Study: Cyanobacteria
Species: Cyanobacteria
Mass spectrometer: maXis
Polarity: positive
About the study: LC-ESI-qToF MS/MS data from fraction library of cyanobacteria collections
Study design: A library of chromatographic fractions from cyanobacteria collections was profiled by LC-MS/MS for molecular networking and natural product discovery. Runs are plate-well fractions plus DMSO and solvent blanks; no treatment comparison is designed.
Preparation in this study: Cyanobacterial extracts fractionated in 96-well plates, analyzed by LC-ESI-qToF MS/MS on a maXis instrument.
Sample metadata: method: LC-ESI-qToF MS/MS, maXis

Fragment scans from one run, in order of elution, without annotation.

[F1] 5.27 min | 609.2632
529.3478=1.000
571.2815=0.569
530.3529=0.388
401.1502=0.230
554.2792=0.222
589.2977=0.219
590.2957=0.186
553.2789=0.166
284.2036=0.147
317.0900=0.128
445.3268=0.126
149.0973=0.125
570.2899=0.123
165.1272=0.121
446.2883=0.117
249.1891=0.115
588.3053=0.115
234.1609=0.109
292.0807=0.106
607.3823=0.104
155.1075=0.103
445.2857=0.101
449.5115=0.101
572.2821=0.101
412.1417=0.099
291.0834=0.095
531.3657=0.095
598.7549=0.093

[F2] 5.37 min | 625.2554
547.3618=1.000
548.3652=0.418
545.3567=0.154
529.3461=0.144
530.3443=0.117
559.2966=0.101
163.0993=0.099
463.3051=0.099
201.1366=0.097
546.3311=0.094
540.0443=0.091
399.6550=0.089
531.2278=0.089
546.4285=0.089
221.1588=0.084
333.2316=0.084
133.0666=0.081
355.0611=0.079
530.1000=0.079
609.4184=0.079
235.1537=0.077
268.1728=0.077
167.1063=0.076
176.0323=0.076
194.1556=0.076
329.2470=0.076
438.4524=0.076
491.2891=0.076

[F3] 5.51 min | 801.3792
589.3218=1.000
622.3353=0.870
681.3575=0.545
496.2662=0.536
799.3927=0.528
358.2182=0.520
741.3725=0.520
637.3621=0.504
337.1303=0.479
349.2180=0.455
212.0782=0.447
276.0998=0.431
479.3193=0.431
341.1842=0.423
341.2173=0.423
460.3058=0.423
339.2019=0.415
754.0888=0.415
264.2757=0.398
341.1401=0.398
537.2770=0.398
221.0801=0.390
725.0634=0.390
758.3744=0.390
158.9673=0.382
200.1131=0.382
207.1294=0.382
365.1450=0.382

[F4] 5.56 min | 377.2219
377.2272=1.000
318.1501=0.117
351.1825=0.100
328.9111=0.092
171.1001=0.088
203.1144=0.085
345.6545=0.085
139.0770=0.084
273.1661=0.084
214.9137=0.082
271.1370=0.079
208.9816=0.077
259.0953=0.076
241.0850=0.074
319.1947=0.074
322.1779=0.074
91.0525=0.071
341.2357=0.071
283.0904=0.068
196.1546=0.066
199.1180=0.066
298.0853=0.066
361.2928=0.066
375.2447=0.066
375.6518=0.066
151.0092=0.064
191.0866=0.064
375.1813=0.064

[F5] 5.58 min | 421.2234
321.1463=1.000
146.9834=0.888
396.7200=0.586
251.1765=0.578
288.9202=0.569
363.2612=0.526
186.0823=0.517
337.2036=0.500
386.2423=0.457
112.9896=0.440
290.2479=0.440
356.9877=0.440
145.0932=0.431
175.1567=0.431
221.1410=0.431
114.0903=0.423
133.0712=0.423
418.2517=0.423
213.1667=0.405
310.2233=0.405
357.1494=0.405
125.0921=0.397
148.0764=0.397
221.0594=0.397
334.1151=0.397
364.1836=0.397
153.1298=0.388
271.1043=0.388

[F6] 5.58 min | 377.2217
277.1777=1.000
361.2900=0.927
273.1531=0.720
375.1907=0.683
296.1745=0.671
126.0690=0.634
232.0851=0.622
216.1820=0.610
287.9265=0.598
357.0997=0.598
197.9120=0.585
173.1002=0.573
275.1865=0.561
223.1374=0.549
232.2095=0.549
365.2669=0.549
237.0783=0.536
268.1304=0.536
341.1072=0.536
359.1947=0.536
163.1501=0.524
183.1158=0.524
199.0420=0.524
209.1149=0.524
237.1611=0.488
326.1233=0.488
339.9283=0.488
227.1481=0.476

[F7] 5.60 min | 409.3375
391.3298=1.000
271.2039=0.618
253.1980=0.465
251.1795=0.421
407.3296=0.379
270.1957=0.344
392.3376=0.344
269.1898=0.259
209.1365=0.238
393.3159=0.215
394.6613=0.203
95.0891=0.200
205.2048=0.179
339.2571=0.177
169.0984=0.174
211.1606=0.174
297.2277=0.171
172.7914=0.168
388.2536=0.168
223.1553=0.162
335.2101=0.162
343.1578=0.162
407.2280=0.162
323.1363=0.159
182.1153=0.156
311.1811=0.156
123.1165=0.153
185.1252=0.153

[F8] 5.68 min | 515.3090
513.3014=1.000
204.0518=0.917
395.0333=0.903
499.2089=0.903
371.1026=0.875
513.0194=0.847
199.1264=0.820
418.8233=0.820
243.1448=0.806
462.8421=0.806
338.1767=0.792
513.2288=0.792
101.0781=0.764
448.2169=0.750
336.1338=0.736
371.1754=0.736
441.2035=0.736
511.8345=0.736
239.2347=0.708
400.2245=0.708
159.0830=0.695
225.1161=0.695
277.2077=0.695
354.7015=0.681
405.2612=0.667
171.1154=0.639
426.2447=0.639
477.2150=0.639

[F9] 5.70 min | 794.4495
722.4099=1.000
723.4145=0.684
543.3201=0.581
446.2663=0.445
240.0729=0.426
76.9026=0.413
331.0594=0.394
459.3209=0.387
494.2495=0.387
129.0589=0.381
658.2098=0.381
542.2676=0.374
679.8878=0.361
368.2443=0.348
626.3571=0.342
421.2319=0.336
564.5723=0.336
737.8154=0.336
515.7191=0.329
703.7902=0.329
189.1003=0.323
273.1831=0.323
295.2167=0.323
328.1902=0.310
367.2062=0.310
197.0927=0.303
443.2086=0.303
499.3357=0.303

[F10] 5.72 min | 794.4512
722.4072=1.000
723.4086=0.739
695.3992=0.208
724.4048=0.188
791.4208=0.185
552.3220=0.129
314.2965=0.113
473.2930=0.113
697.4030=0.113
472.9466=0.111
494.2590=0.111
543.3119=0.111
698.4070=0.111
783.4863=0.106
460.2256=0.104
342.2703=0.102
626.3389=0.100
792.4803=0.100
415.1860=0.099
567.3422=0.099
141.1623=0.097
339.1923=0.097
750.4766=0.097
766.4557=0.097
627.3654=0.095
661.4204=0.095
751.7639=0.095
579.1935=0.093

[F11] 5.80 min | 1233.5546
629.2845=1.000
627.2864=0.919
630.2881=0.350
628.2896=0.343
631.2907=0.071
632.2910=0.024
630.4082=0.014
633.3010=0.012
627.4657=0.011
629.4089=0.011
1231.6082=0.011

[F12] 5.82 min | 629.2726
627.2877=1.000
547.3581=0.043
548.3646=0.020
545.3497=0.010
